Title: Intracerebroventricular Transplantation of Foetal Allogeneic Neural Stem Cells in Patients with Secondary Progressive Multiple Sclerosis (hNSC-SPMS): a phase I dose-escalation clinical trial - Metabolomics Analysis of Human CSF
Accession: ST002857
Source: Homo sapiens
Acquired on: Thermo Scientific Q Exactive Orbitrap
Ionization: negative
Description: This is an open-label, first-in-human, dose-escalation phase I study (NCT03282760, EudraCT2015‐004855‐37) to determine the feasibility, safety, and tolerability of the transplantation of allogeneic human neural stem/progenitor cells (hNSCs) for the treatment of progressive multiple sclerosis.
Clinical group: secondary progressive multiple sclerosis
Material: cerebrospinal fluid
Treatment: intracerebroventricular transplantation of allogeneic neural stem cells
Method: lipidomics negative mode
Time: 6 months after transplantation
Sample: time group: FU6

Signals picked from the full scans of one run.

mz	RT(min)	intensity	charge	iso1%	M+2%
586.633	0.26	5.1e5	-	-	-
430.810	0.26	4.6e5	-	-	-
434.805	0.26	4.4e5	-	-	-
408.763	0.26	4.4e5	-	-	-
610.678	0.26	4.3e5	-	-	-
154.880	0.26	4.3e5	-	-	-
400.890	0.26	4.3e5	-	-	-
570.773	0.26	4.2e5	3	55	-
470.716	0.26	4.1e5	-	-	-
634.723	0.26	3.8e5	-	-	-
528.675	0.26	3.7e5	-	-	-
550.639	0.26	3.7e5	-	-	-
322.856	0.26	3.7e5	-	-	-
552.720	0.26	3.7e5	-	-	-
652.776	0.26	3.6e5	-	-	-
494.761	0.26	3.5e5	-	-	-
628.732	0.26	3.4e5	-	-	-
464.725	0.26	3.4e5	-	-	-
410.760	0.26	3.4e5	-	-	-
546.728	0.26	3.3e5	-	-	-
712.732	0.26	3.3e5	-	-	-
680.815	0.26	3.2e5	-	-	-
576.764	0.26	2.9e5	-	-	-
666.640	0.26	2.9e5	-	-	-
344.904	0.26	2.9e5	-	-	-
688.687	0.26	2.8e5	-	-	-
604.687	0.26	2.7e5	-	-	-
320.859	0.26	2.6e5	-	-	-
346.901	0.26	2.5e5	-	-	-
664.643	0.26	2.4e5	-	-	-
368.948	0.26	2.3e5	-	-	-
588.631	0.26	2.3e5	-	-	-
542.626	0.26	2.3e5	-	-	-
448.756	0.26	2.2e5	-	-	-
522.684	0.26	2.0e5	-	-	-
530.673	0.26	2.0e5	-	-	-
406.766	0.26	2.0e5	-	-	-
284.775	0.26	2.0e5	-	-	-
286.945	0.26	1.9e5	-	-	-
692.682	0.26	1.9e5	-	-	-
552.636	0.26	1.8e5	-	-	-
354.798	0.26	1.8e5	-	-	-
484.667	0.26	1.8e5	-	-	-
370.945	0.26	1.8e5	-	-	-
324.853	0.26	1.7e5	-	-	-
840.516	0.26	1.7e5	-	-	-
666.558	0.26	1.7e5	-	-	-
482.670	0.26	1.6e5	-	-	-
724.599	0.26	1.6e5	-	-	-
573.109	0.26	1.4e5	-	-	-
546.645	0.26	1.4e5	-	-	-
436.802	0.26	1.4e5	-	-	-
610.595	0.26	1.4e5	-	-	-
282.778	0.26	1.4e5	-	-	-
472.713	0.26	1.4e5	-	-	-
426.907	0.26	1.4e5	-	-	-
310.990	0.26	1.4e5	-	-	-
436.853	0.26	1.3e5	-	-	-
204.941	0.26	1.3e5	-	-	-
606.602	0.26	1.2e5	-	-	-
690.602	0.26	1.2e5	-	-	-
668.555	0.26	1.1e5	-	-	-
724.516	0.26	1.1e5	-	-	-
572.113	0.26	1.1e5	-	-	-
590.629	0.26	1.1e5	-	-	-
694.680	0.26	1.1e5	-	-	-
554.829	0.26	1.0e5	-	-	-
264.898	0.26	1.0e5	-	-	-
215.033	0.28	1.4e7	1	7	34
314.893	0.28	4.0e6	1	5	100
256.934	0.28	2.2e6	1	5	67
232.890	0.28	1.7e6	-	-	-
234.887	0.28	1.6e6	-	-	-
396.896	0.28	1.5e6	1	7	88
318.887	0.28	1.2e6	-	-	-
538.855	0.28	1.2e6	1	9	48
478.900	0.28	1.1e6	-	-	-
480.897	0.28	1.1e6	1	10	31
536.858	0.28	9.1e5	-	-	-
250.835	0.28	7.7e5	-	-	-
620.859	0.28	7.1e5	-	-	-
174.930	0.28	6.3e5	-	-	-
248.838	0.28	6.0e5	-	-	-
145.061	0.28	5.5e5	-	-	-
678.817	0.28	5.5e5	-	-	-
618.862	0.28	5.4e5	-	-	-
458.849	0.28	5.1e5	-	-	-
252.832	0.28	4.5e5	-	-	-
176.927	0.28	4.3e5	-	-	-
148.979	0.28	4.1e5	-	-	-
596.731	0.28	3.8e5	-	-	-
622.856	0.28	3.6e5	-	-	-
472.800	0.28	3.5e5	-	-	-
690.685	0.28	3.5e5	-	-	-
714.729	0.28	3.4e5	-	-	-
572.687	0.28	3.2e5	-	-	-
736.776	0.28	3.2e5	-	-	-
217.048	0.28	3.0e5	-	-	-
574.684	0.28	3.0e5	-	-	-
354.886	0.28	3.0e5	-	-	-
